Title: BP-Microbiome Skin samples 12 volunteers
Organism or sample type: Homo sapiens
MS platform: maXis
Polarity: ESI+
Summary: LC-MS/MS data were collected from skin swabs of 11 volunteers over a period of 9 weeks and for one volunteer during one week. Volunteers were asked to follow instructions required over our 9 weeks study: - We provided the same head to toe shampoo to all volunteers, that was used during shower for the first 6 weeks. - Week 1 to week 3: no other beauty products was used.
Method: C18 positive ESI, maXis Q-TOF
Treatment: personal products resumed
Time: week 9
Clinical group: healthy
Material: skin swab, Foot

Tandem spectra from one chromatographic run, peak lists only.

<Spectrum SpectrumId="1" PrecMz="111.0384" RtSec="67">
<mz_values>97.0102 97.0298 99.0113 79.0183 89.0267 96.0064 103.0315 97.0827</mz_values>
<intensity_values>100 100 88 83 83 68 63 21</intensity_values>
</Spectrum>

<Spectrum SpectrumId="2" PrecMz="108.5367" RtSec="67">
<mz_values>98.5123 87.0023 96.0064 97.5110</mz_values>
<intensity_values>100 54 36 31</intensity_values>
</Spectrum>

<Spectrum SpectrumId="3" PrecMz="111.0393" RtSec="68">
<mz_values>99.0112 108.0179 88.0251 87.0014 100.0728</mz_values>
<intensity_values>100 67 56 47 29</intensity_values>
</Spectrum>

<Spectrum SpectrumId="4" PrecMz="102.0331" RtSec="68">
<mz_values>99.5318 75.7691 88.0272 97.2101 79.0183 99.5564</mz_values>
<intensity_values>100 72 39 24 22 19</intensity_values>
</Spectrum>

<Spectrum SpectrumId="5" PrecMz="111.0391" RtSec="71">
<mz_values>88.0260 99.0116 74.9735 87.0051 93.0705 100.0051</mz_values>
<intensity_values>100 97 84 70 66 31</intensity_values>
</Spectrum>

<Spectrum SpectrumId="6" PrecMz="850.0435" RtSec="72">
<mz_values>808.0072 850.0320 809.0003 132.0952 676.9878 432.9518 675.9870 711.0254 805.0198 237.9779 329.9806 342.9429 227.0900 261.0707</mz_values>
<intensity_values>100 30 29 22 21 20 20 20 20 19 19 18 16 16</intensity_values>
</Spectrum>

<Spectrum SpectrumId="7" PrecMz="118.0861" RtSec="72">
<mz_values>118.0859 100.0389</mz_values>
<intensity_values>100 22</intensity_values>
</Spectrum>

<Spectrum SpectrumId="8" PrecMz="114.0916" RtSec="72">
<mz_values>114.0916 90.0198</mz_values>
<intensity_values>100 18</intensity_values>
</Spectrum>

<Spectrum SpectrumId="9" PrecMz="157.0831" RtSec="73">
<mz_values>120.9818 115.9601 114.0564 138.9938 139.9658 147.1705 115.9858</mz_values>
<intensity_values>100 99 83 59 45 24 13</intensity_values>
</Spectrum>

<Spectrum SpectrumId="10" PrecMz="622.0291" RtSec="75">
<mz_values>622.0258 539.9924 249.9027 478.9463 288.9209 394.0233 294.8371 228.9090 539.8942 477.9809 227.9536 165.0079 342.9761 405.9142</mz_values>
<intensity_values>100 89 62 58 50 49 45 44 44 42 41 40 39 39</intensity_values>
</Spectrum>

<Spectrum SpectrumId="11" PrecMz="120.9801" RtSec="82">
<mz_values>84.9572 102.0130 120.9841 111.0365</mz_values>
<intensity_values>100 89 89 88</intensity_values>
</Spectrum>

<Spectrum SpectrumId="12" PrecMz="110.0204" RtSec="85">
<mz_values>110.0207 97.0081 99.0135 79.0164 96.0083 90.0933</mz_values>
<intensity_values>100 97 94 88 78 39</intensity_values>
</Spectrum>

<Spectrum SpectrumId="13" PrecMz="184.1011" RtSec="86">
<mz_values>159.9696 113.9651 97.9699 137.0600 130.9680 126.1055 123.0812 179.9845 116.9748 115.0052 132.9762 160.9701 113.0628 141.9625</mz_values>
<intensity_values>100 77 65 50 47 44 41 40 39 38 37 35 35 33</intensity_values>
</Spectrum>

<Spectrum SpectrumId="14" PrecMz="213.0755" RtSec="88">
<mz_values>84.9462 194.2065 172.9769 127.9606 195.0634 195.1217 149.0550 172.9534 177.0505 152.0453</mz_values>
<intensity_values>100 88 85 84 64 64 59 55 53 45</intensity_values>
</Spectrum>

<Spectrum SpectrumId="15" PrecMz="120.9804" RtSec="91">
<mz_values>84.9590 88.0214 97.0269 105.0713</mz_values>
<intensity_values>100 100 97 76</intensity_values>
</Spectrum>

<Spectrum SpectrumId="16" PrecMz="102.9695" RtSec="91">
<mz_values>88.0241 97.0258 93.7852</mz_values>
<intensity_values>100 65 32</intensity_values>
</Spectrum>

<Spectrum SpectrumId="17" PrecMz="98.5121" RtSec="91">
<mz_values>81.5222 83.0623</mz_values>
<intensity_values>100 71</intensity_values>
</Spectrum>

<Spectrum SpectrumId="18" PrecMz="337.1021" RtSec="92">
<mz_values>183.0977 149.0817 206.0902 293.0782 315.1398 253.9633 220.1164 335.3210 269.1656 314.8752 140.0645 314.9246 239.0369 233.0630</mz_values>
<intensity_values>100 91 74 63 63 57 56 56 54 49 47 47 40 31</intensity_values>
</Spectrum>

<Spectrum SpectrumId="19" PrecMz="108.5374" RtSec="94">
<mz_values>98.5132 99.0096 96.0079 97.5120 85.4986</mz_values>
<intensity_values>100 28 25 22 2</intensity_values>
</Spectrum>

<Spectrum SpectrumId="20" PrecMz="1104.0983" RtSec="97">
<mz_values>183.0979 184.1016 326.9543 125.0341 1061.9666 790.9697 743.2723 181.0827 965.4537 894.9006 943.9937 883.9151 858.0375 513.8146</mz_values>
<intensity_values>100 30 24 23 19 17 17 15 15 15 15 15 14 12</intensity_values>
</Spectrum>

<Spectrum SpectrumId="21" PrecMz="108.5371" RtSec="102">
<mz_values>98.5124 90.9490 97.5131 87.0070 99.0077 75.3613 89.5038 100.1463 98.6204</mz_values>
<intensity_values>100 41 33 32 31 24 22 8 7</intensity_values>
</Spectrum>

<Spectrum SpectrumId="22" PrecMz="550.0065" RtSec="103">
<mz_values>526.9924 131.9741 133.9707 321.9235 501.0035 494.7360 249.0549 484.0454 325.0376 445.0890 452.1880 527.9834 529.9769 462.7793</mz_values>
<intensity_values>100 50 42 37 34 33 31 29 28 28 27 27 26 24</intensity_values>
</Spectrum>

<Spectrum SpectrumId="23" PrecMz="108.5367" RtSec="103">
<mz_values>98.5127 105.4426 97.5121 86.0067 86.5107 87.2909 106.5128 95.8390</mz_values>
<intensity_values>100 30 28 26 17 10 7 3</intensity_values>
</Spectrum>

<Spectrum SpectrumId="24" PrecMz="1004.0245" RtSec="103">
<mz_values>943.9958 670.2238 657.9497 292.1534 765.6754 946.0397 691.1766 857.6066 912.8599 933.1826 332.9701 902.4570 909.0380 909.9912</mz_values>
<intensity_values>100 39 34 31 29 24 23 23 23 23 20 18 18 17</intensity_values>
</Spectrum>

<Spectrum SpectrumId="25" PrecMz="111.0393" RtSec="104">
<mz_values>99.0113 96.0044 87.0044 91.0259 88.0259 77.9966</mz_values>
<intensity_values>100 53 46 40 39 36</intensity_values>
</Spectrum>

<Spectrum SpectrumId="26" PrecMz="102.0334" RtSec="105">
<mz_values>88.0236 97.0306 79.0182 78.9493</mz_values>
<intensity_values>100 34 12 3</intensity_values>
</Spectrum>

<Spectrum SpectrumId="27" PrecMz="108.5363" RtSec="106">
<mz_values>98.5114 97.5140 96.0093 89.9688 99.6535</mz_values>
<intensity_values>100 34 33 32 17</intensity_values>
</Spectrum>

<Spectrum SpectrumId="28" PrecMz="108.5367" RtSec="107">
<mz_values>87.0056 97.0082 96.0073 90.9444 98.8949</mz_values>
<intensity_values>100 96 73 61 21</intensity_values>
</Spectrum>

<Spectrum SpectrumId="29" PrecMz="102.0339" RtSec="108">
<mz_values>97.0290 84.9590 88.0230 91.9729</mz_values>
<intensity_values>100 35 35 26</intensity_values>
</Spectrum>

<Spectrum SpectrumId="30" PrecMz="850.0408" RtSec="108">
<mz_values>807.9923 125.0384 772.7432 400.0835 809.0097 809.9960 392.0053 684.2845 685.0127 245.9366 563.9720 635.1284 597.1770 303.0202</mz_values>
<intensity_values>100 38 38 37 37 36 35 35 33 31 30 28 27 26</intensity_values>
</Spectrum>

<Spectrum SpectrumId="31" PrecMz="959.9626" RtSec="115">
<mz_values>959.9513 777.1205 690.5912 732.9136 727.1343 323.1122 553.8446 838.8367 949.9997 558.9745 751.6363 826.8524 561.6331 699.9424</mz_values>
<intensity_values>100 48 38 38 37 35 34 33 33 32 31 29 27 27</intensity_values>
</Spectrum>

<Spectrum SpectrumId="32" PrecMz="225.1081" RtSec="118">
<mz_values>204.0464 149.0964 159.9732 139.0735 207.0961 191.0695 209.1178 170.0767</mz_values>
<intensity_values>100 74 74 62 53 47 37 29</intensity_values>
</Spectrum>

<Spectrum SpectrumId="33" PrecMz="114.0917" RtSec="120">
<mz_values>114.0910 108.9558</mz_values>
<intensity_values>100 16</intensity_values>
</Spectrum>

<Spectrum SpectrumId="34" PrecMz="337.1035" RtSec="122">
<mz_values>337.1078 107.0839 151.0958 319.2857 130.0877 190.0815 199.0567 157.0870 312.9521 314.9704 292.9353 116.0714 95.0834</mz_values>
<intensity_values>100 42 41 41 36 34 33 30 30 25 24 20 14</intensity_values>
</Spectrum>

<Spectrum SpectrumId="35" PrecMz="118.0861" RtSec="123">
<mz_values>118.0856 99.0472</mz_values>
<intensity_values>100 20</intensity_values>
</Spectrum>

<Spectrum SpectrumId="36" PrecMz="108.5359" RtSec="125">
<mz_values>98.5122 88.5079 97.5134 96.0064 87.0069 98.8396 87.3410 87.3968</mz_values>
<intensity_values>100 33 32 29 26 13 12 8</intensity_values>
</Spectrum>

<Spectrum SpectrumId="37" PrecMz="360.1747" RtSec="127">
<mz_values>163.0739 105.0306 132.0998 164.0786 181.0489 324.2281 95.0505 333.9030 214.9563 181.0806 123.0459 331.2131 283.8780 245.1519</mz_values>
<intensity_values>100 40 40 37 32 31 31 29 29 28 27 27 27 26</intensity_values>
</Spectrum>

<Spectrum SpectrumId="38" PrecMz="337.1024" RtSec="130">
<mz_values>337.0995 137.0575 262.8789 93.0704 273.1132 139.0547 139.0758 320.2918 222.0406 167.0749 181.0645 224.1279 317.9091 157.1144</mz_values>
<intensity_values>100 60 36 32 28 26 26 23 22 22 21 20 20 20</intensity_values>
</Spectrum>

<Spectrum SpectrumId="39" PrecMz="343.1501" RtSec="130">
<mz_values>163.0794 299.0572 176.0415 328.1450 160.0030 131.0895 105.0306 236.0955 177.1193 325.0948 165.0537 327.2016 262.8853 249.1489</mz_values>
<intensity_values>100 70 57 52 49 45 42 42 40 40 39 39 39 37</intensity_values>
</Spectrum>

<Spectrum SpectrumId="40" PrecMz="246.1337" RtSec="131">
<mz_values>132.0293 246.1312 104.0327 168.9896 133.0336 229.0744 209.1581 167.1084 187.1141 230.1015 134.0398 180.9469 142.0004 182.9015</mz_values>
<intensity_values>100 42 25 23 22 21 20 19 18 16 13 12 8 4</intensity_values>
</Spectrum>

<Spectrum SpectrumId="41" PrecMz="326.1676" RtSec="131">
<mz_values>326.1707 280.1639 291.1587 251.1707 274.0866 303.9034 85.0470 224.9382 232.9721 247.9455 161.0962 308.0657 252.1356 205.1041</mz_values>
<intensity_values>100 87 29 25 24 23 23 21 21 21 20 19 19 18</intensity_values>
</Spectrum>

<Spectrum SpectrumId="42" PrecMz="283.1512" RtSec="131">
<mz_values>283.1520 228.8157 249.1396 244.8967 273.0673 105.0693 225.0157 89.0717 165.0691 133.0840 161.0559 225.0903 177.9988 223.0965</mz_values>
<intensity_values>100 49 45 44 44 41 40 39 39 36 35 33 31 31</intensity_values>
</Spectrum>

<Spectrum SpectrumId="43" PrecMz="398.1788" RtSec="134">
<mz_values>167.0714 346.1569 337.1000 319.0161 345.1385 336.0460 181.1047 273.1167 275.0881 168.0683 163.0348 279.0289 140.0764 230.0141</mz_values>
<intensity_values>100 22 15 15 14 13 13 13 13 12 11 11 10 10</intensity_values>
</Spectrum>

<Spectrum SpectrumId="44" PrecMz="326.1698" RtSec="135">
<mz_values>184.9017 153.0693 228.0525 280.1662 223.0638 265.1335 281.1653 254.8988 284.1124 306.1809 291.1959 209.0891 253.1593 307.1522</mz_values>
<intensity_values>100 84 81 80 79 77 77 71 71 70 66 63 63 63</intensity_values>
</Spectrum>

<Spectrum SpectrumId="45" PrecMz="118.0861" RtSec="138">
<mz_values>118.0856 99.0037</mz_values>
<intensity_values>100 10</intensity_values>
</Spectrum>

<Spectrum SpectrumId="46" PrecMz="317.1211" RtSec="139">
<mz_values>209.0755 197.0833 185.0816 281.1069 193.1387 315.1717 179.0373 183.0601 150.0636 174.1345 188.0752 227.0874 167.0647 149.0615</mz_values>
<intensity_values>100 94 83 66 65 63 56 56 50 50 50 50 50 49</intensity_values>
</Spectrum>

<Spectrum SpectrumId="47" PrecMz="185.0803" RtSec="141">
<mz_values>185.0828 162.0062 153.0568 110.0353 170.0611 142.9613 112.0421 121.0671 125.0984 138.0275 123.0811 161.9704 126.0653 160.9650</mz_values>
<intensity_values>100 61 49 43 39 38 37 32 32 31 29 28 27 27</intensity_values>
</Spectrum>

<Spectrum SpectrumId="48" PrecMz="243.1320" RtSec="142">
<mz_values>197.1282 243.1285 228.8156 206.2072 132.0984 225.1319 226.1770 105.0693 109.0637 201.9814 202.0464 209.1206 225.1080 149.0987</mz_values>
<intensity_values>100 85 40 37 36 33 33 30 26 25 25 25 19 16</intensity_values>
</Spectrum>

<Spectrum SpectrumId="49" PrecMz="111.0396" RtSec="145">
<mz_values>98.5122 99.0138 87.0048 99.5345 107.5163 81.5204 100.3314 98.6460 87.8302</mz_values>
<intensity_values>100 35 26 17 17 16 8 7 5</intensity_values>
</Spectrum>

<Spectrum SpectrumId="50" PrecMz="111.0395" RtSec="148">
<mz_values>99.0118 87.0069 74.9752 95.9888 91.0411</mz_values>
<intensity_values>100 56 38 17 8</intensity_values>
</Spectrum>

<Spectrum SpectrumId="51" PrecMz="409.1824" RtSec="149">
<mz_values>172.0786 365.0634 388.0126 195.0662 278.1361 106.0262 305.0652 362.0841 123.0414 249.0923 177.0160 341.1375 141.0520 337.1873</mz_values>
<intensity_values>100 99 82 80 79 77 77 77 76 73 71 70 68 64</intensity_values>
</Spectrum>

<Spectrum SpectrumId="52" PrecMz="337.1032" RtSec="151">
<mz_values>337.1003 278.0863 136.0448 303.1515 157.1342 261.0640 153.0864 243.9796 335.2516 259.2620 166.1613 97.0982 181.0483 225.0334</mz_values>
<intensity_values>100 44 43 39 38 37 36 36 35 34 33 32 29 28</intensity_values>
</Spectrum>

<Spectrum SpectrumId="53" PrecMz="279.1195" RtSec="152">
<mz_values>243.1226 243.1564 226.1590 221.0788 238.0697 123.0789 165.1252 207.1318 238.9569 149.1375 169.0825 186.9861 91.0562 191.0858</mz_values>
<intensity_values>100 47 37 35 34 31 29 29 29 29 28 27 25 25</intensity_values>
</Spectrum>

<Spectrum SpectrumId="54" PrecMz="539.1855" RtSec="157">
<mz_values>181.0492 539.1833 343.1077 175.0406 527.0195 257.1378 503.2481 198.0790 324.1204 267.1472 270.9851 159.1090 309.1584 321.1461</mz_values>
<intensity_values>100 83 77 54 53 52 52 50 46 45 45 44 43 42</intensity_values>
</Spectrum>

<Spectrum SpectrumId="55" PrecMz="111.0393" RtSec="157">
<mz_values>96.0103 99.0171 87.0054 91.0316 79.0200 100.8617 88.0342</mz_values>
<intensity_values>100 79 64 55 41 16 14</intensity_values>
</Spectrum>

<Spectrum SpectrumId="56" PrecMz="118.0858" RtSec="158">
<mz_values>118.0849 100.9496</mz_values>
<intensity_values>100 14</intensity_values>
</Spectrum>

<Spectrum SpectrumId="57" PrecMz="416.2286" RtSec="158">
<mz_values>416.2280 216.1213 202.1065 166.0538 130.1081 281.1323 115.0393 216.1470 217.0481 356.9055 147.0764 123.1164 145.0463 335.0735</mz_values>
<intensity_values>100 60 42 35 33 29 29 28 27 27 26 26 26 25</intensity_values>
</Spectrum>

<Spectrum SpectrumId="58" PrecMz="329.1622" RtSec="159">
<mz_values>269.1317 287.0687 185.0639 173.1417 184.1214 107.0521 301.0648 95.0911 225.0932 99.0452 313.1632 208.1043 217.1184 85.0635</mz_values>
<intensity_values>100 87 69 65 62 59 58 56 56 53 53 50 49 47</intensity_values>
</Spectrum>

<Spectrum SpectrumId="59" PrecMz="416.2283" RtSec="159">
<mz_values>202.1091 221.0494 330.0780 321.1534 193.1470 300.1136 216.1238 228.1276 175.0775 182.1280 283.2017 203.1163 223.0994 177.1378</mz_values>
<intensity_values>100 69 69 68 64 58 56 55 54 52 51 50 50 48</intensity_values>
</Spectrum>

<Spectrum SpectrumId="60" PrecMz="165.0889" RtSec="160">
<mz_values>159.0088 120.0783 149.0769 165.0895 84.9572 125.9872 131.0668 144.1380</mz_values>
<intensity_values>100 94 67 62 60 55 43 17</intensity_values>
</Spectrum>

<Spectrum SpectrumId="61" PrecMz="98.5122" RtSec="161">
<mz_values>98.5118 79.0182 87.0069 90.5240 87.2982</mz_values>
<intensity_values>100 58 41 31 20</intensity_values>
</Spectrum>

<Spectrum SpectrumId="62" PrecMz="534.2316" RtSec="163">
<mz_values>137.0591 271.0931 315.1233 135.0450 466.2109 181.0618 469.0825 532.3315 151.0787 282.0921 227.1258 142.9970 272.1099 311.0911</mz_values>
<intensity_values>100 48 43 36 32 32 31 30 29 28 27 25 25 25</intensity_values>
</Spectrum>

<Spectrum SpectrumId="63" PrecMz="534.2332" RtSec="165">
<mz_values>271.0967 137.0603 149.0599 179.0703 182.0609 285.1106 315.1201 421.0721 171.1127 285.1293 133.0886 222.0643 182.1575 183.0978</mz_values>
<intensity_values>100 98 63 63 63 60 54 52 49 49 45 45 44 44</intensity_values>
</Spectrum>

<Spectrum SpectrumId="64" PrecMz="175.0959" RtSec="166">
<mz_values>175.0926 111.0786 157.0864 169.8020 158.0902 141.0804 147.9915</mz_values>
<intensity_values>100 53 48 36 23 21 11</intensity_values>
</Spectrum>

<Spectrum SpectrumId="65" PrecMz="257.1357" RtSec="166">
<mz_values>257.1362 223.0964 239.1606 148.9459 239.0892 97.0669 139.0383 106.1193 102.0933 127.0739 224.7682 222.1147 183.1031 201.1546</mz_values>
<intensity_values>100 26 20 19 16 14 14 14 13 12 12 11 10 10</intensity_values>
</Spectrum>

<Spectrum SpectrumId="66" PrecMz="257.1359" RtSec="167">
<mz_values>257.1367 139.0758 183.0977 102.9487 111.0784 239.1586 162.0969 153.0889 165.1099 198.1519 238.1649 174.9776 149.9641</mz_values>
<intensity_values>100 32 28 26 26 25 23 22 22 21 16 15 3</intensity_values>
</Spectrum>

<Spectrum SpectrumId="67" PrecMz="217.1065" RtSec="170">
<mz_values>173.0824 217.1039 155.0690 135.1513 111.0452 137.0670 162.0640 178.0650 201.0925 183.1085 189.1071 121.0212 158.9887 174.0794</mz_values>
<intensity_values>100 87 49 36 30 28 28 26 26 25 23 21 21 21</intensity_values>
</Spectrum>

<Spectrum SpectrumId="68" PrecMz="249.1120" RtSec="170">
<mz_values>249.1086 105.0693 215.1312 196.1116 117.9932 181.0163 168.0868 231.0993 125.0585 214.1205 173.1181 233.1359 152.0601 167.1109</mz_values>
<intensity_values>100 48 43 42 39 38 37 37 32 32 31 31 31 31</intensity_values>
</Spectrum>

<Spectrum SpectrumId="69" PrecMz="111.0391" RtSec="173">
<mz_values>105.0204 87.0069</mz_values>
<intensity_values>100 46</intensity_values>
</Spectrum>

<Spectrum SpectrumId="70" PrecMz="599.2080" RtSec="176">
<mz_values>599.2044 249.1122 267.1229 181.0536 231.0793 405.1931 436.1599 234.0837 314.1030 263.1140 570.1257 159.0789 268.1553 429.1748</mz_values>
<intensity_values>100 74 57 51 35 35 33 32 32 32 32 30 30 30</intensity_values>
</Spectrum>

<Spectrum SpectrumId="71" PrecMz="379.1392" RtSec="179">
<mz_values>181.0489 207.0613 302.1204 325.0844 232.0902 320.9792 225.1143 373.1952 326.1965 361.1284 333.1263 259.1057 95.0505 143.0423</mz_values>
<intensity_values>100 94 58 58 55 52 51 51 50 49 47 46 45 45</intensity_values>
</Spectrum>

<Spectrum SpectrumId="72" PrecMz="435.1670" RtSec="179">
<mz_values>249.1131 249.1572 181.0460 124.0912 127.0360 189.0554 174.0661 432.9521 98.9721 221.1163 263.1113 193.0450 265.8463 233.0724</mz_values>
<intensity_values>100 48 37 32 32 31 30 30 29 28 28 28 28 27</intensity_values>
</Spectrum>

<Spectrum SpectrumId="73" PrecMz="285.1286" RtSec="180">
<mz_values>285.1275 225.1409 263.9177 137.0949 209.1149 267.1506 169.0981 111.0804 141.0874 193.1268 231.1581 231.1339 189.1289 169.0593</mz_values>
<intensity_values>100 44 44 38 35 34 34 33 29 28 28 27 26 24</intensity_values>
</Spectrum>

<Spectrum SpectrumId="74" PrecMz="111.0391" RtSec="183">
<mz_values>87.0050 99.0116 100.1283</mz_values>
<intensity_values>100 93 46</intensity_values>
</Spectrum>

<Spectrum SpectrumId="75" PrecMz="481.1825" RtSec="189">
<mz_values>137.0596 433.1631 297.1100 285.1155 119.0545 265.0886 308.1179 161.0641 481.1892 422.1617 222.0626 383.1256 451.1641 479.1548</mz_values>
<intensity_values>100 41 37 26 23 23 21 21 20 19 19 18 18 18</intensity_values>
</Spectrum>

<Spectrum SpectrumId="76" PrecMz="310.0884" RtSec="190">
<mz_values>263.1036 310.0867 291.0999 211.0771 196.0002 202.0521 293.2177 93.0743 225.0723 252.0882 220.0751 149.0939 191.0872 193.0806</mz_values>
<intensity_values>100 97 83 81 55 55 55 51 51 51 50 49 49 49</intensity_values>
</Spectrum>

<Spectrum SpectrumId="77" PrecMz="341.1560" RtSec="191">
<mz_values>341.1565 163.0778 95.0853 265.1332 196.0474 237.0861 323.1083 192.0213 201.1206 219.1411 305.1415 239.0983 217.1006 317.7494</mz_values>
<intensity_values>100 49 35 32 29 29 29 28 28 28 27 26 26 26</intensity_values>
</Spectrum>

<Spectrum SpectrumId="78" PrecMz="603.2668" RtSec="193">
<mz_values>415.1661 263.0796 245.0663 416.1668 181.0509 167.0691 417.1606 227.0605 190.0621 601.3003 246.0800 332.8608 305.1609 255.0667</mz_values>
<intensity_values>100 61 48 41 26 21 20 20 18 17 17 16 15 15</intensity_values>
</Spectrum>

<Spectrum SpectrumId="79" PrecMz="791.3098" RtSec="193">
<mz_values>603.2040 604.2088 441.1488 605.1852 607.1718 789.2604 210.0990 603.2755 319.1363 265.1145 412.1734 410.0372 323.1440 419.1687</mz_values>
<intensity_values>100 23 16 15 15 11 11 11 10 9 9 9 9 9</intensity_values>
</Spectrum>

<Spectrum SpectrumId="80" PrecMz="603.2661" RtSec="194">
<mz_values>263.0754 181.0475 496.0584 192.0791 215.0668 178.0596 89.0416 307.1484 409.0999 182.0527 375.1517 432.1037 276.1339 184.0699</mz_values>
<intensity_values>100 95 60 53 50 49 48 48 48 46 46 46 45 45</intensity_values>
</Spectrum>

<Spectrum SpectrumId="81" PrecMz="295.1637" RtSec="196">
<mz_values>121.0402 277.1490 278.1528 215.2681 137.0925 242.8446 269.0449 248.1739 143.1016 182.1199 265.7066 133.0656 139.0641 196.0865</mz_values>
<intensity_values>100 82 62 45 40 38 38 35 34 34 33 32 29 28</intensity_values>
</Spectrum>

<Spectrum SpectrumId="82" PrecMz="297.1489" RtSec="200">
<mz_values>133.0665 249.0954 191.1032 248.0674 211.0943 199.1548 282.2189 251.1043 279.1216 278.1593 261.1444 241.1406 262.0672 163.1463</mz_values>
<intensity_values>100 43 42 39 37 35 35 34 34 33 31 31 31 27</intensity_values>
</Spectrum>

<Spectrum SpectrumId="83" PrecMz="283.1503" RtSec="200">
<mz_values>283.1543 183.1035 261.0512 157.1043 266.1215 179.1169 149.0598 165.0690 265.2433 143.1087 239.9321 135.1282 224.0802 210.9702</mz_values>
<intensity_values>100 40 35 34 34 33 32 31 30 30 28 27 27 27</intensity_values>
</Spectrum>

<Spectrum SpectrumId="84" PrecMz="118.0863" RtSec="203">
<mz_values>118.0864 87.9626</mz_values>
<intensity_values>100 11</intensity_values>
</Spectrum>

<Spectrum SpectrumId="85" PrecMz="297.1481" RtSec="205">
<mz_values>295.1540 107.0510 237.0887 133.0633 279.1376 185.0936 123.0855 225.0944 199.0763 99.0829 112.0757 282.1321 114.0988 250.0942</mz_values>
<intensity_values>100 99 91 89 89 77 75 72 71 63 62 62 61 61</intensity_values>
</Spectrum>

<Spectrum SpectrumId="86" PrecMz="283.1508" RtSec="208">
<mz_values>283.1524 266.1507 133.0885 265.1851 223.1319 240.9123 191.1106 239.1475 265.0686 249.1425 267.0952 236.0802 207.1245 127.0761</mz_values>
<intensity_values>100 59 42 38 34 33 32 31 31 31 30 28 27 27</intensity_values>
</Spectrum>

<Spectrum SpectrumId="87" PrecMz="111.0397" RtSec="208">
<mz_values>87.0030 88.0222 99.0175 102.0330 111.0396 100.0329 91.9176 79.0146 89.0453</mz_values>
<intensity_values>100 91 89 88 88 80 75 51 35</intensity_values>
</Spectrum>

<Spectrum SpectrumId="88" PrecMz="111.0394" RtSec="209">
<mz_values>87.0069 88.0223 99.0096 105.0245 75.9769</mz_values>
<intensity_values>100 86 85 51 10</intensity_values>
</Spectrum>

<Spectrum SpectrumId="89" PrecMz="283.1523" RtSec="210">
<mz_values>283.1494 255.1623 259.0479 267.0824 135.0751 221.2297 120.0783 225.0455 153.0939 241.2180 109.1032 250.1446 223.0964 222.0258</mz_values>
<intensity_values>100 52 48 42 41 37 35 35 34 33 33 33 32 31</intensity_values>
</Spectrum>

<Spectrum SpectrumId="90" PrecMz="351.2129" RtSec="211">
<mz_values>351.2144 212.9266 333.2036 189.1180 349.1255 109.0637 224.9977 147.0547 151.0371 289.1539 226.0575 278.1097 127.1456 272.2761</mz_values>
<intensity_values>100 35 33 31 31 30 30 30 25 25 23 23 22 20</intensity_values>
</Spectrum>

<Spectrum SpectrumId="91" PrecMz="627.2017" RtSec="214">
<mz_values>627.2014 192.1012 355.1312 553.2410 461.1638 157.1019 159.1115 495.1735 209.0832 252.0755 288.0191 365.2154 211.0857 284.0050</mz_values>
<intensity_values>100 44 41 40 38 37 37 37 36 36 36 36 36 36</intensity_values>
</Spectrum>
